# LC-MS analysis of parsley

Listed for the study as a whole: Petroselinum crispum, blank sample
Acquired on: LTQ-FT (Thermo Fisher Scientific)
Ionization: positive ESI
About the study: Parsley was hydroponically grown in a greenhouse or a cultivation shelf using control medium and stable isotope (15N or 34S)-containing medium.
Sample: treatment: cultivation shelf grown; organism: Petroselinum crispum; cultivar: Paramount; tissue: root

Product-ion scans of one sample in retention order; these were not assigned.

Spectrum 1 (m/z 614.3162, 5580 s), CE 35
365.3838	152
380.9740	153
393.2636	158
409.4218	175
413.4191	135
481.0984	173
483.4312	128
484.3999	168
485.5580	218
504.9132	160
535.8906	181
540.4904	250
541.4513	147
551.3056	192
553.4127	314
565.3655	131
567.6968	244
568.6857	192
578.1797	236
595.4606	999
596.4423	755
597.4002	257

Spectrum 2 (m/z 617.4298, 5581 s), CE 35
288.3247	82
307.0747	51
392.3813	49
409.3248	999
423.3481	179
465.3652	43
575.5117	47
585.5401	42
589.2437	51
599.5740	156

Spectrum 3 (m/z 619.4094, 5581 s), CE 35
289.3519	48
408.4480	40
409.3580	157
410.3212	201
411.3679	189
425.2091	999
426.4344	403
473.2200	37
474.2263	73
503.3591	35
531.3983	43
558.0790	39
559.6164	78
561.5179	79
573.7989	43
576.4203	385
577.7444	34
583.7496	72
587.5489	47
601.5174	551
602.5356	243
603.4365	102

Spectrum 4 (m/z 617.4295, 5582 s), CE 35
288.2834	83
307.1302	38
392.3771	40
409.2908	999
423.3291	173
465.3754	61
575.6220	90
585.4295	64
589.6545	30
598.8339	53
599.5743	104

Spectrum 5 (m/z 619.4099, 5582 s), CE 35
407.3188	35
409.3525	250
410.4421	205
411.4513	157
412.2044	39
425.2681	999
426.3182	270
473.2672	53
519.5364	38
521.6033	37
535.9836	36
546.5034	62
557.4965	39
559.7753	59
561.4130	55
576.4875	297
584.4029	63
587.5938	79
588.8422	42
601.4692	580
602.4951	345
603.4142	47

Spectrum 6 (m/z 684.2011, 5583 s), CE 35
250.9999	31
267.1686	70
287.1783	35
325.2031	107
339.3315	33
341.1080	468
355.2361	174
358.8611	76
429.1160	999
483.0978	54
495.3219	32
500.7791	39
571.4379	30
609.1646	68
623.4849	117
651.5094	39
665.5272	192
666.5016	105

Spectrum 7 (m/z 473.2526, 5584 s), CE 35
193.1429	766
203.1935	429
217.1428	491
227.0948	473
245.1179	552
247.2484	430
269.1819	502
273.2390	588
286.2610	655
287.1883	457
296.2392	999
297.1770	523
311.2806	576
314.1841	837
315.2589	635
339.2194	754
340.2857	846
353.2478	458
363.3450	452
367.3467	539
377.3647	399
381.3594	587

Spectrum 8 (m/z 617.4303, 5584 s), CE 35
288.3100	89
409.3794	999
423.4243	214
465.2955	53
502.2399	32
575.6346	69
585.4970	47
589.6596	42
598.5002	33
599.5135	85
600.5222	35

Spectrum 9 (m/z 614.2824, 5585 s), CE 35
237.1225	273
323.3005	120
351.2388	152
367.2954	141
368.7590	113
380.2573	119
423.1091	132
439.2120	139
441.3450	291
483.2986	272
485.3986	141
532.3718	166
539.1841	144
553.3557	182
555.4356	216
567.5006	467
578.2015	158
579.4854	167
583.7060	174
595.4006	948
596.3395	999
597.1268	245

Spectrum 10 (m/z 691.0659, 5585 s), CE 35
281.3214	119
419.1356	149
488.0137	160
494.2562	141
505.8637	184
507.7620	138
510.2664	231
524.5324	249
526.3331	131
560.7872	187
576.0244	209
577.0281	196
628.4962	146
630.7495	123
631.5362	194
640.4236	166
644.2598	169
646.5558	144
647.5807	252
672.4819	999
673.5342	826
674.4681	128

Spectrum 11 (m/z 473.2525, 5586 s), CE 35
193.0396	785
217.1755	471
227.1959	636
245.1400	644
247.2149	596
269.2469	699
273.1415	742
286.2361	701
287.2970	618
296.2442	975
297.2668	715
311.1982	730
314.2583	825
315.3540	665
325.2401	437
339.2634	666
340.2822	999
347.2762	528
349.3180	461
363.2317	758
367.2452	626
381.2508	634

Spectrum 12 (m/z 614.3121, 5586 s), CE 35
307.2079	270
357.2135	285
393.0894	195
410.3358	169
425.4221	155
443.4176	239
449.2514	181
465.2231	252
525.5305	284
526.5604	194
539.3786	256
553.4125	258
554.3295	214
555.4335	291
567.5547	466
568.5923	186
569.4225	182
570.3126	167
578.3824	323
595.5617	999
596.4793	629
597.5304	363

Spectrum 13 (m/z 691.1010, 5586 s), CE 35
271.0057	102
292.3356	111
360.0491	103
387.2427	185
430.4824	95
448.4189	101
497.8840	102
517.7275	139
522.3361	97
531.4644	190
561.5503	369
574.5016	168
609.1995	131
615.3959	127
618.2906	97
623.3672	134
632.9777	111
647.3917	124
672.6711	999
673.6935	655
674.4554	108
681.4125	96

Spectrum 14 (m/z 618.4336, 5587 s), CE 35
288.2526	111
392.2900	41
409.3233	999
410.3177	230
423.3505	190
424.4798	68
465.3934	66
575.4350	118
576.5807	46
585.5263	44
589.5737	41
599.5298	80
600.5379	72

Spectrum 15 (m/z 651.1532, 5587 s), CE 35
271.1454	999
433.0294	70
475.1635	48
509.4879	107
519.1342	661
565.1285	70
619.6057	35
632.6661	123
633.6039	99

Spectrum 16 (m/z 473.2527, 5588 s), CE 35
193.0338	999
203.1458	497
213.0854	494
226.1068	441
227.1665	657
231.2328	440
242.9703	495
245.1379	796
247.0916	532
269.1798	565
273.1516	661
286.2988	553
287.3079	502
296.2092	954
297.2596	747
311.3167	617
314.2517	826
315.3459	642
339.3826	521
340.3099	797
363.3656	438
381.3783	631

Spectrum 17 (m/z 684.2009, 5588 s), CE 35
207.1507	36
251.0530	46
267.0495	60
284.9960	36
325.0822	79
341.0590	550
355.1569	144
423.2906	46
429.1569	999
539.4280	36
581.4609	41
595.7184	58
609.2641	40
640.7619	46
647.4695	62
665.4933	230
666.4742	125

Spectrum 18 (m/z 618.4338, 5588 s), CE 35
288.2683	99
392.2990	31
409.3233	999
410.3068	241
423.4036	196
424.3594	64
465.4285	69
575.5421	114
576.6477	33
585.5109	55
589.5720	36
599.5350	74
600.5054	81

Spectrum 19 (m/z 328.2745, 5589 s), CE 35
94.9963	34
109.1155	35
111.0417	33
129.0390	80
131.0658	36
142.9138	68
155.0535	63
169.1248	32
183.0181	39
213.1507	92
214.0499	48
227.1194	99
228.1580	37
249.3053	113
267.2356	32
281.0840	35
282.2578	44
291.2590	35
292.3065	55
299.2930	38
309.2288	999
310.2781	920

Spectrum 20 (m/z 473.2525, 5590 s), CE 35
164.9972	110
193.1503	198
203.0948	122
217.1035	112
227.0806	163
236.1191	109
245.1512	140
246.0870	110
248.2142	113
273.1782	160
286.2279	144
287.2516	110
296.1729	265
297.2280	183
311.2433	156
314.3126	211
315.2968	161
339.2548	155
340.2602	251
368.4039	126
381.3322	133
456.4884	999

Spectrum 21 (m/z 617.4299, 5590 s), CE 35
288.2500	85
392.3643	34
409.3223	999
410.4304	249
423.3530	242
465.3427	94
575.5176	117
576.4990	38
585.4857	50
589.5651	37
599.5241	82
600.4728	86
601.2493	30

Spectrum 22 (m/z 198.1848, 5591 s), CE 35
66.9989	159
68.9524	579
72.0369	185
78.9886	272
81.0556	550
82.9612	952
85.9592	215
93.0099	450
95.0632	733
97.0800	999
100.0977	261
106.9718	652
109.1000	183
110.9964	420
114.0760	274
121.0570	557
125.1339	267
128.0835	380
135.0965	199
163.1743	164
180.1400	266
181.1833	223

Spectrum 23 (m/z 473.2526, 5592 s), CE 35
165.1454	137
193.1616	304
203.0972	185
217.1479	131
227.1846	164
245.1658	173
248.1166	132
269.2325	167
273.2110	191
286.2310	186
287.2771	185
296.2979	279
297.2485	270
311.2396	138
314.2147	255
315.3165	209
339.2028	183
340.2601	273
363.3500	140
368.3379	130
381.3578	193
456.4206	999

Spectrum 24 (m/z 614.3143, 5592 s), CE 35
297.7458	158
309.2474	137
351.3301	132
355.2147	138
359.3636	190
441.4672	211
521.2045	147
525.6171	220
543.8288	160
551.1486	195
553.4128	213
554.5853	256
555.5743	192
568.1266	294
569.3604	284
578.2249	224
579.1025	154
581.3286	139
582.2681	147
595.5430	999
596.4979	762
597.3180	482

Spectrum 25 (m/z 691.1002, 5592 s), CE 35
309.2133	119
339.2140	144
355.9607	95
360.3173	114
368.3264	126
404.7552	129
467.7672	125
505.4022	125
517.8387	174
562.5486	196
586.0556	92
609.2672	93
628.6302	293
629.8580	173
631.6188	218
633.6162	352
644.1375	206
644.8040	182
646.2780	93
663.2368	102
672.4796	999
673.4058	917

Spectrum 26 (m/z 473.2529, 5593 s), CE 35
165.1613	87
193.1168	188
203.1066	91
227.1212	90
236.2419	133
245.1224	140
246.1604	90
248.1224	111
269.3307	118
273.1050	89
286.2045	118
287.2385	109
296.2367	143
297.2639	127
298.2781	88
311.2158	95
314.2940	114
315.2898	179
339.2421	111
340.2985	226
381.3327	107
456.4371	999

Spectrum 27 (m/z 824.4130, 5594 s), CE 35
471.4365	53
491.4294	45
517.6260	41
532.2758	44
566.4411	513
573.9749	37
628.4009	59
677.8224	44
703.6458	114
731.6867	62
760.5496	31
762.1179	39
762.7216	102
763.9816	31
778.4560	58
788.4128	80
793.4355	36
805.7877	149
806.5901	999

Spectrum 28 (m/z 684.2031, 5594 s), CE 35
206.8873	48
246.2931	43
251.1424	110
269.1103	48
310.8212	43
325.0720	101
341.1119	675
355.1555	351
429.0063	999
444.7901	66
495.4948	40
509.3871	45
537.5775	37
623.5719	168
625.4342	70
627.4550	59
628.5681	51
637.6468	64
641.4373	37
655.2719	39
665.4734	328
666.5195	182

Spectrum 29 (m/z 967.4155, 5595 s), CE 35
315.0834	316
509.8500	388
543.5328	336
691.4341	586
714.8745	345
736.9547	515
745.6588	327
767.1722	373
768.8611	307
773.3430	632
804.3517	324
809.9704	328
819.6944	394
881.4095	348
899.9760	385
904.8764	470
907.1978	501
907.9684	549
921.0580	329
948.9531	999
949.8339	799
950.7832	568

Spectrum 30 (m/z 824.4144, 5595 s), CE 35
420.4073	52
491.3823	58
532.6169	59
566.3423	382
584.3570	34
623.7140	32
628.3858	33
695.4269	59
703.7121	53
731.4025	73
749.4457	33
778.5236	37
788.4575	54
805.6714	132
806.6031	999

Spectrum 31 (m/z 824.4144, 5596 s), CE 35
291.3163	37
491.2863	81
499.5642	49
530.6078	50
532.1255	36
556.4073	31
566.3428	597
567.3016	199
628.3957	42
657.9265	38
668.6104	33
703.4647	46
713.4613	31
731.6178	70
732.6363	33
750.3989	34
762.5329	82
763.6498	45
788.5895	48
806.4922	999
807.5068	541
808.1616	32

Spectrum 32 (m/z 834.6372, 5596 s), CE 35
339.3775	58
419.4053	156
478.4121	38
496.5266	999
816.6659	83

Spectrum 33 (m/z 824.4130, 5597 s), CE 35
444.4417	32
469.7683	31
481.4504	38
491.1873	49
499.4551	78
517.4440	40
532.6026	49
548.4874	32
558.2488	41
566.4186	574
628.5141	43
677.5369	47
703.5964	47
731.2271	36
749.5562	55
760.6444	34
761.9527	48
762.6224	134
778.4334	50
788.5594	33
805.9335	331
806.6512	999

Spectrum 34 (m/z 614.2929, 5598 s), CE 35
227.1976	415
280.9686	115
357.2932	124
361.2156	118
509.3241	125
525.4734	221
539.2620	197
540.7884	133
553.5308	230
554.8495	199
567.4143	280
568.3930	345
569.5290	124
570.5128	121
577.3931	224
578.3923	147
579.3024	197
585.5844	139
595.3985	999
596.5999	570
597.4361	566
604.5929	135

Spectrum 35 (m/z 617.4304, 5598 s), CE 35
288.1913	63
289.3513	126
307.2021	49
409.2963	604
410.3698	999
411.3323	115
419.1765	105
423.3795	94
425.3591	614
466.5123	67
526.7680	48
531.5236	55
559.6553	65
573.5759	84
575.5635	50
576.6548	213
583.5794	146
586.6252	98
590.5784	80
600.7825	517
601.5251	572
602.3601	98

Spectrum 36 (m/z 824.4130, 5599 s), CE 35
387.7758	32
403.4600	34
488.5891	36
491.4662	45
499.4722	66
500.4754	36
504.3923	42
558.6263	37
566.3401	657
567.4659	168
628.4879	47
685.3694	35
703.3917	39
704.6685	39
731.4318	99
732.3799	34
750.5323	32
762.6799	102
763.7266	40
778.6104	36
806.4766	999
807.5646	562

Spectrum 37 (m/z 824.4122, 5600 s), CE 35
388.4296	33
444.4214	36
471.5133	37
491.0700	44
499.4930	52
500.5677	65
517.6235	47
531.5001	35
532.6340	42
548.4159	30
557.0565	39
566.3463	656
567.3769	119
703.4315	62
731.4395	108
762.6315	81
763.5037	38
778.6556	33
788.5847	33
806.5461	999
807.4324	630

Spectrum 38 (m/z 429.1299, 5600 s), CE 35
237.0705	999
267.1461	35
285.3168	34
317.2541	43
325.1759	36
341.0545	629
350.9890	35
358.7080	143
365.3954	39
369.3218	75
371.2857	37
379.3235	45
393.2364	65
396.3923	33
410.2645	185
411.2937	348
412.2489	35

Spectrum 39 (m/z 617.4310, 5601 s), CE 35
308.2941	88
409.2606	575
410.3077	742
411.3420	191
419.4655	198
423.4835	312
424.4268	451
425.4327	800
465.2253	84
466.3513	130
467.3709	91
489.0379	87
559.4380	159
572.6788	75
575.8856	149
576.7503	204
583.5140	76
586.4676	90
587.4479	161
600.7590	464
601.5121	999
602.5427	113

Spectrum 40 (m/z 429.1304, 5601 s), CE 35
236.9730	999
299.3150	31
341.1035	597
345.1173	39
355.3880	38
358.2626	31
358.8705	82
365.1867	31
369.3310	48
383.3926	62
393.3399	47
400.8174	44
410.3513	156
411.2817	316

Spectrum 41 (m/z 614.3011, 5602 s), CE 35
227.2450	432
293.0699	80
357.1078	60
358.3337	72
376.3929	51
400.4280	54
451.5236	54
481.1305	71
483.1874	96
523.3884	58
524.5560	48
530.6539	50
553.4565	85
565.5643	54
567.8082	238
568.6174	49
577.7816	53
579.0020	77
582.9376	68
595.3858	388
596.6453	999
597.5120	296

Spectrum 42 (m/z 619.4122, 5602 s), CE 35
409.2230	360
410.3112	349
411.4500	174
419.3682	235
423.3000	72
424.5118	297
425.3228	695
463.0221	82
466.3882	90
499.4294	72
559.5544	121
561.2532	91
572.6782	113
573.3429	69
576.6125	105
582.6058	90
583.5513	132
586.5310	82
587.4333	69
600.6597	491
601.4548	999
602.5205	132

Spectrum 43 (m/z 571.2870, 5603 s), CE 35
199.2181	186
227.0887	187
245.0682	189
255.0884	214
293.1534	300
309.1680	208
353.2397	195
361.3766	188
363.3602	189
391.2557	190
419.1060	176
486.9512	490
487.5535	367
497.4558	390
507.2214	266
525.2723	326
526.8900	245
527.5372	593
535.5582	230
543.0080	189
552.7953	935
553.5465	999

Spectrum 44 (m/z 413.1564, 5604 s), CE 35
221.0039	999
394.3529	51
395.3092	58

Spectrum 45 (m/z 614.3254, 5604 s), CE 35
227.2126	692
356.3410	87
391.4255	79
396.7327	100
416.9125	99
447.4979	120
463.4836	122
513.3146	79
539.6016	78
542.2515	108
547.4340	97
553.5377	123
554.5739	193
555.4009	115
567.4105	127
568.2067	224
571.6226	97
577.7461	241
585.7078	138
595.4918	694
596.6297	999
597.4091	934

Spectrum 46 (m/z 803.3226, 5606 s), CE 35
461.5665	164
475.6566	277
514.3621	113
519.2654	191
545.6763	147
591.5443	141
616.4363	125
648.5529	163
661.6337	124
672.3311	175
690.6666	134
715.4216	204
742.1310	120
743.0080	123
745.6331	148
759.8513	188
766.6419	392
768.0062	168
769.7968	194
784.5790	999
785.5191	754
786.3029	185

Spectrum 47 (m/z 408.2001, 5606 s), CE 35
192.8373	85
199.0165	95
244.9909	53
307.0890	72
319.3362	86
344.3279	84
345.3438	62
347.2569	70
348.2559	66
349.2889	302
350.3727	68
361.2345	89
362.3244	103
363.3117	60
365.3569	60
371.3115	72
372.3651	99
379.2924	115
380.3541	124
389.2693	578
390.3255	999
391.0664	60

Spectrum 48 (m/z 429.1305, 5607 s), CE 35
237.0066	999
238.0270	113
341.0719	119
342.0263	139
383.3411	32
411.3297	194
412.3763	91
413.1769	31

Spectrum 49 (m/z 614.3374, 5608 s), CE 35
227.2590	956
295.0736	71
355.1997	64
399.3893	79
415.4581	98
438.3879	69
479.1642	107
493.3565	135
515.3951	113
525.4094	70
539.4827	67
547.0322	73
551.4236	86
554.6107	82
567.5314	136
568.6030	125
572.7044	64
578.8603	68
595.4821	510
596.5004	999
597.3741	633
605.6008	76

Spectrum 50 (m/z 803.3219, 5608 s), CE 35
391.3817	164
401.9341	123
434.2068	163
471.2645	144
504.5714	226
517.3732	112
564.4286	147
591.2684	162
610.2221	117
613.5938	119
626.2932	259
629.4740	125
686.6335	135
743.4486	224
745.7302	160
746.6329	227
749.4745	128
758.4712	151
773.4378	331
784.5945	999
785.5266	704
793.6716	134

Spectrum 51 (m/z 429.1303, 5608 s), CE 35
236.9645	999
238.1081	128
341.1303	111
342.1720	84
411.3854	144
412.2831	98

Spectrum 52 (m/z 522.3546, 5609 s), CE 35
184.0184	460
185.1232	39
504.4145	999
505.4462	678

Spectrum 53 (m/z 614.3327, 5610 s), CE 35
221.0381	63
227.2285	714
307.2360	66
356.9964	67
358.2360	67
359.2529	106
385.1958	63
425.3593	61
483.3054	131
509.5126	62
513.3332	68
530.5378	59
545.7397	68
553.2030	76
567.6562	66
568.5674	80
569.4827	81
577.5596	58
581.9556	74
595.6406	451
596.6228	999
597.5544	304

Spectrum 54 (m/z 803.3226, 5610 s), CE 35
237.0749	159
528.5400	255
533.6232	330
555.4189	225
560.5997	228
589.4781	227
618.7820	193
656.6068	227
657.6997	158
661.4841	261
705.9650	183
715.7421	280
717.1741	172
742.7880	225
743.8154	224
745.4887	161
758.5841	796
770.6016	276
771.7144	159
784.6625	999
785.6604	482
786.7188	285

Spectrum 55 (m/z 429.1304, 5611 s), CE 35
237.0085	999
238.1111	153
311.3576	50
341.0967	100
342.0755	91
411.3533	104
412.4075	31

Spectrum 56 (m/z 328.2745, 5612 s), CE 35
96.9940	40
111.0926	49
128.9613	91
129.9916	38
140.9399	32
143.0269	64
155.0678	75
169.0824	32
213.0198	77
214.0734	43
227.0274	73
228.1201	36
249.2756	82
250.2968	68
281.2328	67
282.2803	34
291.3184	71
292.3553	46
299.2291	32
300.2885	32
309.2222	999
310.2453	967

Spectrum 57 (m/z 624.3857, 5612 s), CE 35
423.3616	49
483.4133	999
563.4472	46
605.5178	42
606.4584	63

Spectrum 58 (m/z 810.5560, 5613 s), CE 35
291.2349	191
335.3215	62
353.2119	138
406.4476	78
425.1569	84
497.5774	126
503.5895	65
537.5656	100
549.2416	64
596.2016	64
609.5643	80
636.8729	78
650.5811	63
681.4266	66
689.7814	65
739.5047	65
752.7520	77
763.9897	100
773.6301	72
791.9850	118
792.8886	558
793.5119	999

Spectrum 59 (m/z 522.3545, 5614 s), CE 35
184.1105	281
504.4141	999

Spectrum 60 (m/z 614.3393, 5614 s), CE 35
227.1926	480
331.2648	71
357.2662	55
359.1857	52
381.3652	51
395.3050	59
414.4429	59
425.4103	51
429.4543	78
491.7902	64
493.3944	63
509.4217	69
525.5372	70
539.3472	99
553.5715	135
554.6127	83
555.3618	82
567.8954	128
568.6080	91
595.4469	351
596.6262	999
597.4848	520

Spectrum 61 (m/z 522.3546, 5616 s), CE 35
184.0914	275
504.4545	999

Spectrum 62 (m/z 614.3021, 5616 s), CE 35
227.2510	540
311.0678	71
319.3102	72
344.8196	80
383.3533	77
423.4756	109
467.4783	66
484.4047	78
499.4474	112
525.6400	89
528.5989	77
551.3222	80
553.4832	88
556.5593	79
565.0825	69
567.4402	222
568.4789	103
581.4119	85
583.8554	69
595.5064	337
596.5814	999
597.4006	456

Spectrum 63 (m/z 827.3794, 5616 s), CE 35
271.1429	999
494.5045	36
566.4614	36
567.3514	103
568.2897	133
569.2984	38
677.4822	63
695.4529	579
768.7433	34
807.8528	41
808.6776	202
809.6735	82
